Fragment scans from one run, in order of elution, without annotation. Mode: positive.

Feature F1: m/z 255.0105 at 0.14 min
[250.0061, 0.27] [231.9954, 0.23] [90.0740, 0.03] [73.9911, 0.08] [68.9768, 0.03] [56.9651, 1.00] [55.9347, 0.06] [51.0233, 0.04]

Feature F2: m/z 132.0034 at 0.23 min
[125.9610, 0.24] [122.0192, 0.49] [113.9637, 0.19] [108.9582, 0.71] [107.9503, 0.12] [99.0032, 0.30] [97.0076, 0.84] [90.9476, 0.85] [88.0215, 0.12] [86.0963, 0.15] [72.9371, 0.39] [71.9294, 0.27] [62.9293, 0.12] [55.9347, 1.00]

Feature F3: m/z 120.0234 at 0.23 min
[120.0233, 0.43] [109.1142, 0.07] [101.8508, 0.06] [97.0075, 1.00] [56.9652, 0.11]

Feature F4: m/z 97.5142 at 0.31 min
[90.9477, 0.27] [72.9371, 0.69] [56.9651, 0.65] [56.9425, 0.08] [55.9346, 1.00]

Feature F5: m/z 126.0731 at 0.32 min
[120.9806, 0.13] [102.9701, 0.20] [93.0365, 0.06] [84.9596, 0.57] [71.9518, 0.10] [56.9650, 1.00]

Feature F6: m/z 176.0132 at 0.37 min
[157.0751, 0.03] [128.9506, 0.03] [125.0024, 0.04] [97.0076, 0.18] [73.9913, 0.11] [72.9370, 0.03] [57.0702, 0.63] [56.9650, 1.00] [55.9347, 0.30] [53.0025, 0.13] [51.0233, 0.05] [50.0154, 0.12]

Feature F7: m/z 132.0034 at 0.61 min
[125.9608, 0.24] [122.0192, 0.60] [113.9637, 0.19] [108.9582, 0.69] [107.9504, 0.12] [99.0032, 0.32] [97.0076, 0.99] [90.9476, 0.85] [88.0215, 0.14] [86.0964, 0.20] [72.9371, 0.44] [71.9293, 0.24] [62.9292, 0.11] [55.9347, 1.00]

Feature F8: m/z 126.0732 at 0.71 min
[120.9808, 0.15] [102.9702, 0.25] [93.0366, 0.07] [84.9597, 0.66] [71.9519, 0.12] [56.9651, 1.00]

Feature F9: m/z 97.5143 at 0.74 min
[90.9477, 0.21] [72.9372, 0.70] [56.9651, 0.92] [56.9426, 0.14] [55.9347, 1.00] [55.0222, 0.05]

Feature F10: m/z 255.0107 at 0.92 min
[255.0117, 0.04] [250.0057, 0.40] [231.9951, 0.39] [214.0895, 0.03] [158.0269, 0.03] [95.0492, 0.05] [92.9858, 0.03] [74.9753, 0.05] [73.9914, 0.07] [57.0702, 0.03] [56.9651, 1.00] [55.9347, 0.05] [51.0233, 0.06] [50.0156, 0.04]

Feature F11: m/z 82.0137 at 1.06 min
[77.0083, 0.10] [71.0291, 0.06] [58.9981, 0.22] [56.9651, 1.00]

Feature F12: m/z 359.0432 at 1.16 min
[359.0433, 1.00] [301.0385, 0.06] [269.0484, 0.18] [257.0470, 0.02] [243.0340, 0.02] [232.8967, 0.02] [204.0242, 0.08] [199.9904, 0.09] [146.0192, 0.02] [134.0189, 0.02] [132.0031, 0.14] [114.8928, 0.02] [96.9217, 0.15] [62.9819, 0.23]

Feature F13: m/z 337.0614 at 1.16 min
[337.0615, 1.00] [280.0906, 0.03] [279.0553, 0.07] [204.0237, 0.04] [203.0766, 0.04] [178.0089, 0.03] [175.0455, 0.04] [164.0290, 0.02] [146.0185, 0.03] [138.0525, 0.03] [132.0029, 0.16] [82.9448, 0.08] [80.9479, 0.15] [62.9819, 0.08]

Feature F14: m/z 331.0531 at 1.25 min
[331.0534, 1.00] [297.1163, 0.02] [96.1073, 0.02] [58.0308, 0.02] [56.9651, 0.25] [53.0114, 0.01]

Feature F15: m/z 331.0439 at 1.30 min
[305.0661, 0.08] [287.0562, 0.12] [243.0648, 0.06] [225.0549, 0.03] [199.0755, 0.02] [71.9519, 0.03] [56.9651, 1.00]

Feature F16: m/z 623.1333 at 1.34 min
[623.1363, 0.11] [349.0561, 0.04] [332.0481, 0.04] [331.0447, 0.53] [305.0661, 0.04] [287.0550, 0.07] [128.0018, 0.03] [74.9753, 0.03] [72.9598, 0.06] [56.9651, 1.00]

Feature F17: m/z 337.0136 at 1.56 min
[329.1655, 0.07] [311.0363, 0.16] [267.0461, 0.12] [215.0875, 0.10] [197.0763, 0.10] [157.8606, 0.08] [147.9881, 0.08] [141.9978, 0.13] [132.0030, 0.07] [116.9660, 1.00] [98.9557, 0.08] [91.9217, 0.08] [80.9451, 0.34] [63.9425, 0.80]

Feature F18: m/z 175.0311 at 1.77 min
[165.0066, 0.11] [153.0133, 0.03] [119.0014, 0.04] [102.9702, 0.04] [100.9915, 0.02] [97.0076, 0.27] [84.9596, 0.19] [71.9519, 0.03] [70.0651, 0.04] [57.0702, 0.05] [56.9651, 1.00] [56.0499, 0.02] [55.9347, 0.04]

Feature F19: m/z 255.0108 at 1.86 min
[250.0059, 0.22] [231.9938, 0.33] [83.0013, 0.03] [73.9914, 0.07] [56.9651, 1.00] [51.0233, 0.09]

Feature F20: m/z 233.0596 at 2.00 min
[233.0598, 0.07] [195.9904, 0.05] [191.0497, 0.22] [165.0338, 0.48] [147.0235, 0.06] [123.0230, 1.00] [97.0076, 0.89] [78.9971, 0.09] [60.9867, 0.04] [56.9650, 0.31]

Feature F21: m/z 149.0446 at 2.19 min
[149.0445, 0.60] [97.0078, 0.37] [95.0159, 0.15] [93.0367, 1.00] [91.0574, 0.98] [81.0004, 0.67] [79.0210, 0.59] [75.0259, 0.15] [65.0388, 0.19] [63.9424, 0.16] [62.9898, 0.15] [56.9650, 0.19] [55.9346, 0.15] [50.0155, 0.24]

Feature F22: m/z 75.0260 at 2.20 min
[62.9899, 0.48] [59.0188, 0.18] [56.9650, 1.00] [53.2556, 0.15]

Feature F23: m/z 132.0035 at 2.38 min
[125.9606, 0.03] [122.0188, 0.17] [113.9637, 0.05] [108.9587, 0.04] [99.0034, 0.12] [97.0076, 0.27] [90.9476, 0.21] [87.0998, 0.04] [86.0964, 1.00] [72.9372, 0.34] [71.9295, 0.03] [55.9347, 0.29] [55.0546, 0.02] [53.0026, 0.03]

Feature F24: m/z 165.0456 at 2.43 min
[142.9667, 0.02] [118.9630, 0.04] [117.9662, 0.02] [116.9662, 0.04] [101.9323, 0.02] [95.0490, 0.03] [91.0540, 0.03] [74.9753, 0.03] [73.9912, 0.03] [57.0702, 0.32] [56.9651, 1.00] [53.0025, 0.09] [51.0233, 0.03] [50.0155, 0.13]

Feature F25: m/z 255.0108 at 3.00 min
[255.0105, 0.05] [250.0056, 0.41] [231.9948, 0.41] [214.0896, 0.04] [213.9841, 0.03] [95.0491, 0.04] [74.9753, 0.06] [73.9915, 0.05] [57.0702, 0.03] [56.9651, 1.00] [55.9347, 0.03] [53.0390, 0.04] [51.0233, 0.08] [50.0155, 0.03]

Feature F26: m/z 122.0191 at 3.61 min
[122.0190, 0.13] [116.9662, 0.10] [97.0076, 0.20] [95.0491, 0.05] [88.0231, 0.09] [79.0542, 0.03] [79.0180, 0.04] [63.9425, 0.09] [56.9651, 1.00] [53.0390, 0.03] [51.0233, 0.03] [50.0156, 0.02]

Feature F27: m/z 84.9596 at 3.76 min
[84.9597, 0.29] [71.9520, 0.12] [63.0493, 0.05] [56.9650, 1.00] [53.0025, 0.09]

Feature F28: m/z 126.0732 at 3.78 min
[120.9807, 0.12] [102.9703, 0.26] [93.0366, 0.23] [84.9597, 0.75] [79.0210, 0.02] [75.0262, 0.03] [71.9519, 0.12] [56.9651, 1.00]

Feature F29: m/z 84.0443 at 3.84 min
[71.9519, 0.20] [70.1527, 0.04] [56.9650, 1.00] [53.0026, 0.09] [50.2462, 0.04]

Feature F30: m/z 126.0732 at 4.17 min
[126.0733, 0.02] [120.9807, 0.13] [102.9702, 0.26] [93.0366, 0.26] [84.9596, 0.66] [79.0210, 0.03] [75.0260, 0.04] [71.9519, 0.12] [56.9651, 1.00]

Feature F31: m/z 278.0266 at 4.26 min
[274.8366, 0.07] [250.0044, 0.52] [236.0724, 0.11] [231.9956, 0.44] [161.1214, 0.07] [68.8822, 0.06] [56.9651, 1.00]

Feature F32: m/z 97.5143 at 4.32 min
[90.9476, 0.14] [81.8897, 0.02] [72.9371, 0.32] [70.9418, 0.02] [56.9651, 1.00] [55.9347, 0.45]

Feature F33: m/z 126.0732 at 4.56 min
[120.9808, 0.15] [102.9702, 0.21] [93.0366, 0.26] [84.9597, 0.68] [79.0210, 0.03] [75.0262, 0.04] [71.9519, 0.11] [56.9651, 1.00]

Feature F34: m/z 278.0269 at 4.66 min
[250.0064, 0.41] [231.9946, 0.32] [191.1406, 0.05] [56.9651, 1.00]

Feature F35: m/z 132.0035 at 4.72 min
[125.9613, 0.12] [122.0192, 0.58] [113.9637, 0.17] [108.9583, 0.45] [99.0032, 0.31] [97.0076, 1.00] [90.9477, 0.64] [88.0216, 0.14] [86.0964, 0.39] [78.9971, 0.08] [72.9371, 0.22] [71.9291, 0.10] [56.9651, 0.33] [55.9347, 0.58]

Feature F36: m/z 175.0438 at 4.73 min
[125.0030, 0.08] [97.0076, 0.19] [91.9239, 0.06] [58.0158, 0.03] [57.0701, 0.04] [56.9651, 1.00] [55.9347, 0.16]

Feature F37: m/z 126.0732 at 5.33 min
[120.9807, 0.11] [102.9703, 0.22] [93.0367, 0.35] [84.9597, 0.77] [79.0209, 0.02] [75.0262, 0.02] [71.9520, 0.12] [56.9651, 1.00]

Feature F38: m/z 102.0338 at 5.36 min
[97.0077, 0.14] [56.9651, 1.00]

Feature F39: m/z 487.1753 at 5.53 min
[487.1776, 1.00] [377.0685, 0.08] [324.9061, 0.08] [210.9551, 0.07] [167.7966, 0.07] [114.1245, 0.07] [103.0390, 0.10] [73.9659, 0.05] [70.0653, 0.15]

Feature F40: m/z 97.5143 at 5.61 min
[90.9478, 0.10] [72.9371, 0.19] [56.9651, 1.00] [55.9347, 0.26]

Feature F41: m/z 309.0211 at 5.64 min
[304.0167, 0.10] [281.0003, 0.43] [262.9894, 0.48] [201.0427, 0.06] [200.0323, 0.05] [199.0281, 0.72] [198.9640, 0.05] [184.0042, 0.22] [181.0180, 0.08] [91.9230, 0.07] [79.0430, 0.04] [77.9685, 0.05] [60.0472, 0.05] [56.9650, 1.00]

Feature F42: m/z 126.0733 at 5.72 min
[126.0733, 0.04] [120.9809, 0.12] [102.9702, 0.21] [94.0361, 0.04] [93.0366, 0.64] [84.9597, 0.69] [79.0211, 0.06] [75.0261, 0.10] [71.9519, 0.11] [56.9651, 1.00]

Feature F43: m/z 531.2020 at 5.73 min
[531.2045, 1.00] [473.1942, 0.07] [359.4360, 0.05] [286.8769, 0.06] [246.1508, 0.05] [132.8984, 0.05] [124.8604, 0.05] [103.0386, 0.08] [91.9262, 0.08] [62.9818, 0.09] [59.8953, 0.04]

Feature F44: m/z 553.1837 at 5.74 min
[553.1846, 1.00] [539.9766, 0.02] [519.2604, 0.02] [394.0178, 0.02] [193.2181, 0.02] [162.9978, 0.03] [147.0022, 0.02] [118.9715, 0.12] [103.9847, 0.08] [96.1094, 0.02] [79.8954, 0.02] [77.9689, 0.04] [62.9819, 0.20] [61.9740, 0.08]

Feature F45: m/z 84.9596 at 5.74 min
[84.9596, 0.20] [71.9519, 0.09] [56.9651, 1.00] [53.0025, 0.08]

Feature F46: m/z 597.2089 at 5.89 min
[597.2101, 1.00] [230.0475, 0.02] [207.0237, 0.07] [191.0287, 0.06] [162.9976, 0.07] [149.0182, 0.02] [147.0024, 0.06] [118.9715, 0.25] [107.0079, 0.03] [103.9843, 0.09] [91.9214, 0.02] [77.9689, 0.10] [62.9819, 0.28] [61.9742, 0.10]

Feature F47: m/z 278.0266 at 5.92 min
[273.0205, 0.05] [255.0106, 0.09] [250.0058, 0.48] [236.0722, 0.06] [231.9953, 0.50] [76.0119, 0.04] [73.9914, 0.03] [67.9142, 0.03] [57.0701, 0.04] [56.9651, 1.00] [51.0232, 0.03]

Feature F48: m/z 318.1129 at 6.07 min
[318.1130, 0.04] [273.0226, 0.10] [255.0105, 0.11] [250.0052, 0.16] [233.0691, 0.03] [231.9947, 0.20] [213.9853, 0.03] [207.0542, 0.03] [130.0655, 0.03] [91.9252, 0.06] [85.0285, 0.09] [56.9651, 1.00] [51.0233, 0.03]

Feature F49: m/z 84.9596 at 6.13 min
[84.9597, 0.21] [71.9520, 0.12] [63.9224, 0.05] [58.8887, 0.05] [56.9651, 1.00] [53.0025, 0.07]

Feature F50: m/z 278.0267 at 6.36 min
[255.0122, 0.05] [250.0053, 0.33] [236.0712, 0.16] [231.9949, 0.29] [182.1700, 0.03] [157.1084, 0.03] [152.0392, 0.03] [73.9914, 0.05] [56.9651, 1.00]

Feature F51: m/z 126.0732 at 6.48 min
[126.0736, 0.03] [120.9808, 0.10] [102.9703, 0.19] [94.0361, 0.02] [93.0366, 0.70] [84.9596, 0.74] [79.0210, 0.08] [75.0261, 0.12] [71.9518, 0.13] [56.9651, 1.00]

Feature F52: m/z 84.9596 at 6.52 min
[84.9596, 0.18] [81.0545, 0.04] [71.9519, 0.18] [56.9651, 1.00] [53.0024, 0.04]

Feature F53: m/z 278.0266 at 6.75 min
[255.0098, 0.12] [250.0052, 0.38] [236.0719, 0.07] [231.9949, 0.35] [195.7887, 0.03] [161.9257, 0.03] [73.9914, 0.05] [58.0444, 0.02] [56.9651, 1.00]

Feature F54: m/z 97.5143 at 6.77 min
[90.9475, 0.03] [72.9371, 0.15] [56.9651, 1.00] [55.9347, 0.20]

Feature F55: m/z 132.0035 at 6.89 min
[122.0194, 0.81] [117.0141, 0.08] [99.0032, 0.48] [97.0077, 1.00] [90.9476, 0.40] [88.0212, 0.08] [86.0964, 0.34] [72.9372, 0.44] [56.9651, 0.41] [55.9347, 0.64]

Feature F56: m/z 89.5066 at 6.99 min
[72.9372, 0.31] [57.0016, 0.04] [56.9651, 1.00] [55.9347, 0.56]

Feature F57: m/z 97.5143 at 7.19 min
[90.9476, 0.08] [72.9372, 0.14] [56.9651, 1.00] [55.9347, 0.17]

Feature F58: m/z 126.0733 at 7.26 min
[120.9809, 0.14] [102.9702, 0.21] [93.0367, 0.09] [84.9597, 0.60] [71.9519, 0.09] [56.9651, 1.00]

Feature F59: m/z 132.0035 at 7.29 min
[122.0194, 0.45] [99.0033, 0.42] [97.0077, 1.00] [90.9475, 0.16] [88.0220, 0.07] [86.0964, 0.07] [72.9372, 0.37] [71.9291, 0.06] [57.9351, 0.07] [56.9650, 0.12] [55.9348, 0.36]

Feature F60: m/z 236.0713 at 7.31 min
[231.9948, 0.26] [213.1939, 0.06] [74.9138, 0.06] [73.9912, 0.09] [56.9651, 1.00]

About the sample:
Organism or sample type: Homo sapiens
Instrument: Q Exactive
Clinical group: first episode psychosis
Material: plasma
Dataset: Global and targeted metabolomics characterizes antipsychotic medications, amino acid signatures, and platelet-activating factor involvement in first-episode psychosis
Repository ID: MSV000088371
